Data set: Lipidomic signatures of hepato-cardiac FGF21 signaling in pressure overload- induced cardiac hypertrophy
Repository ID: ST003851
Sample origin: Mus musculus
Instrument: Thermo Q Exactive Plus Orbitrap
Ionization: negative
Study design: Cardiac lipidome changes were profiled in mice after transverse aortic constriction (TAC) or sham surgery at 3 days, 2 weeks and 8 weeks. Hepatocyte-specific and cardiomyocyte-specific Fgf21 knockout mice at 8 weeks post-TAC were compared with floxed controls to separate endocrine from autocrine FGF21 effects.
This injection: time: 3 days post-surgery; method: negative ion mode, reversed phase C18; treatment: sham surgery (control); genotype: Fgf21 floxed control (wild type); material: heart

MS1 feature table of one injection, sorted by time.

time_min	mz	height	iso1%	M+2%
7.14	575.016	8.2e4	-	-
7.14	613.014	6.5e4	-	-
7.14	581.043	6.3e4	-	-
7.15	249.019	9.3e4	-	-
7.15	471.009	8.1e4	-	-
7.15	194.923	7.1e4	-	-
7.15	549.018	6.6e4	-	-
7.16	589.032	1.1e5	-	-
7.16	228.991	7.7e4	-	-
7.16	279.007	7.4e4	-	-
7.16	443.017	6.4e4	-	-
7.17	774.540	2.7e5	-	-
7.17	948.544	1.5e5	-	-
7.17	868.535	1.3e5	-	-
7.17	319.003	1.2e5	-	-
7.17	577.032	1.2e5	-	-
7.17	523.023	9.3e4	-	-
7.17	627.030	9.0e4	-	-
7.17	537.039	8.8e4	-	-
7.17	939.458	8.8e4	-	-
7.17	701.046	7.4e4	-	-
7.17	984.498	7.3e4	-	-
7.17	236.995	7.3e4	-	-
7.17	449.024	6.8e4	-	-
7.17	286.996	6.7e4	-	-
7.17	217.012	6.7e4	-	-
7.17	573.020	6.4e4	-	-
7.18	427.041	1.1e5	-	-
7.18	451.003	8.5e4	-	-
7.18	669.038	8.0e4	-	-
7.18	539.035	7.4e4	-	-
7.18	595.023	6.6e4	-	-
7.18	329.006	6.5e4	-	-
7.19	742.525	2.5e5	59	-
7.19	317.007	7.7e4	-	-
7.19	623.017	6.5e4	-	-
7.20	571.041	9.4e4	-	-
7.20	657.057	9.3e4	-	-
7.20	744.547	8.3e4	-	-
7.20	619.022	6.5e4	-	-
7.21	257.005	1.0e5	-	-
7.21	445.012	7.8e4	-	-
7.21	397.013	7.6e4	-	-
7.23	856.512	1.4e5	-	-
7.23	793.538	1.3e5	-	-
7.23	481.013	1.1e5	-	-
7.23	180.988	1.1e5	-	-
7.23	983.496	8.7e4	-	-
7.23	164.894	7.4e4	-	-
7.23	902.593	7.0e4	-	-
7.23	949.546	6.8e4	-	-
7.23	791.054	6.4e4	-	-
7.23	673.032	6.3e4	-	-
7.24	950.492	2.0e5	-	-
7.24	152.996	1.3e5	-	-
7.24	415.022	1.0e5	-	-
7.24	369.000	9.8e4	-	-
7.24	183.006	9.3e4	-	-
7.24	509.025	8.3e4	-	-
7.24	230.988	8.2e4	-	-
7.24	429.037	8.1e4	-	-
7.24	529.012	8.0e4	-	-
7.24	169.007	7.3e4	-	-
7.24	425.026	7.0e4	-	-
7.24	231.008	6.7e4	-	-
7.24	281.005	6.7e4	-	-
7.24	171.006	6.5e4	-	-
7.25	743.545	2.5e5	-	-
7.25	198.941	9.3e4	-	-
7.25	625.050	8.5e4	-	-
7.25	611.035	8.4e4	-	-
7.25	321.018	8.0e4	-	-
7.25	413.006	7.8e4	-	-
7.25	665.044	7.1e4	-	-
7.25	535.023	6.8e4	-	-
7.26	951.491	2.7e5	60	-
7.26	870.549	1.8e5	38	-
7.26	173.925	1.3e5	-	-
7.26	245.004	1.2e5	-	-
7.26	339.009	1.0e5	-	-
7.26	775.538	9.7e4	-	-
7.26	409.031	8.9e4	-	-
7.26	298.996	8.5e4	-	-
7.26	182.986	8.5e4	-	-
7.26	463.003	8.0e4	-	-
7.26	661.032	7.8e4	-	-
7.26	336.994	7.7e4	-	-
7.26	597.056	7.7e4	-	-
7.26	491.016	6.9e4	-	-
7.26	595.040	6.9e4	-	-
7.26	753.039	6.2e4	-	-
7.28	186.998	1.1e5	-	-
7.28	519.027	1.1e5	-	-
7.28	297.163	9.0e4	-	-
7.28	601.031	8.3e4	-	-
7.28	461.044	8.3e4	-	-
7.28	633.038	7.5e4	-	-
7.28	585.038	6.8e4	-	-
7.28	481.030	6.6e4	-	-
7.29	162.892	1.7e5	-	-
7.29	688.493	1.6e5	-	-
7.29	159.893	1.2e5	-	-
7.29	337.030	1.1e5	-	-
7.29	421.012	1.0e5	-	-
7.29	195.006	9.8e4	-	-
7.29	565.049	8.3e4	-	-
7.29	527.035	7.8e4	-	-
7.29	320.998	7.8e4	-	-
7.29	201.940	7.7e4	-	-
7.29	363.029	7.5e4	-	-
7.29	766.540	7.4e4	76	-
7.29	185.002	7.1e4	-	-
7.29	347.034	6.3e4	-	-
7.29	529.068	6.3e4	-	-
7.30	267.006	8.8e4	-	-
7.30	359.015	8.4e4	-	-
7.30	223.019	7.4e4	-	-
7.30	190.887	7.3e4	-	-
7.30	158.892	7.1e4	-	-
7.30	307.002	6.9e4	-	-
7.30	208.984	6.7e4	-	-
7.31	291.008	1.4e5	-	-
7.31	230.987	8.0e4	-	-
7.32	277.011	6.3e4	-	-
7.33	501.037	9.9e4	-	-
7.33	357.000	9.6e4	-	-
7.33	579.028	9.1e4	-	-
7.33	205.009	8.8e4	-	-
7.33	832.552	6.9e4	-	-
7.33	693.038	6.9e4	-	-
7.33	923.567	6.3e4	-	-
7.34	259.001	1.7e5	-	-
7.34	247.000	1.3e5	-	-
7.34	341.004	1.3e5	-	-
7.34	696.499	1.2e5	-	-
7.34	340.860	1.0e5	-	-
7.34	187.977	9.4e4	-	-
7.34	459.028	9.0e4	-	-
7.34	248.999	8.0e4	-	-
7.34	238.995	7.3e4	-	-
7.34	471.009	7.2e4	-	-
7.34	417.037	6.9e4	-	-
7.34	493.013	6.6e4	-	-
7.34	295.001	6.4e4	-	-
7.34	695.055	6.4e4	-	-
7.34	247.020	6.3e4	-	-
7.36	708.499	1.1e5	-	-
7.36	593.044	9.6e4	-	-
7.36	385.012	7.4e4	-	-
7.37	162.998	1.0e5	-	-
7.37	224.995	6.8e4	-	-
7.37	305.003	6.8e4	-	-
7.37	491.034	6.7e4	-	-
7.38	419.033	1.0e5	-	-
7.38	230.988	9.1e4	-	-
7.38	777.550	7.7e4	-	-
7.38	347.014	7.6e4	-	-
7.38	187.106	6.4e4	-	-
7.39	863.592	1.4e5	-	-
7.39	768.557	1.2e5	54	-
7.39	949.474	1.1e5	-	-
7.39	757.052	6.8e4	-	-
7.39	639.066	6.5e4	-	-
7.40	281.006	7.7e4	-	-
7.40	221.004	7.3e4	-	-
7.40	527.015	6.7e4	-	-
7.41	365.025	1.1e5	-	-
7.41	1013.508	7.9e4	59	-
7.42	822.567	1.2e5	67	-
7.42	469.030	1.1e5	-	-
7.42	976.508	1.1e5	-	-
7.42	202.993	1.1e5	-	-
7.42	763.589	1.0e5	-	-
7.42	555.009	6.4e4	-	-
7.43	977.507	2.0e5	-	-
7.43	942.555	1.2e5	63	-
7.43	289.012	1.1e5	-	-
7.43	559.022	8.9e4	-	-
7.43	886.440	8.2e4	-	-
7.43	276.992	8.2e4	-	-
7.43	473.005	7.5e4	-	-
7.43	335.014	7.5e4	-	-
7.43	587.016	7.0e4	-	-
7.43	269.006	6.7e4	-	-
7.43	169.007	6.7e4	-	-
7.44	241.010	1.7e5	-	-
7.44	948.471	1.4e5	-	-
7.44	874.562	9.5e4	80	-
7.44	499.021	7.4e4	-	-
7.44	531.027	7.4e4	-	-
7.44	599.035	7.1e4	-	-
7.44	190.993	6.9e4	-	-
7.44	541.031	6.8e4	-	-
7.44	683.035	6.2e4	-	-
7.45	569.025	8.8e4	-	-
7.45	483.046	8.5e4	-	-
7.45	896.565	7.4e4	71	-
7.46	273.017	1.4e5	-	-
7.46	192.989	1.0e5	-	-
7.46	978.508	1.0e5	-	-
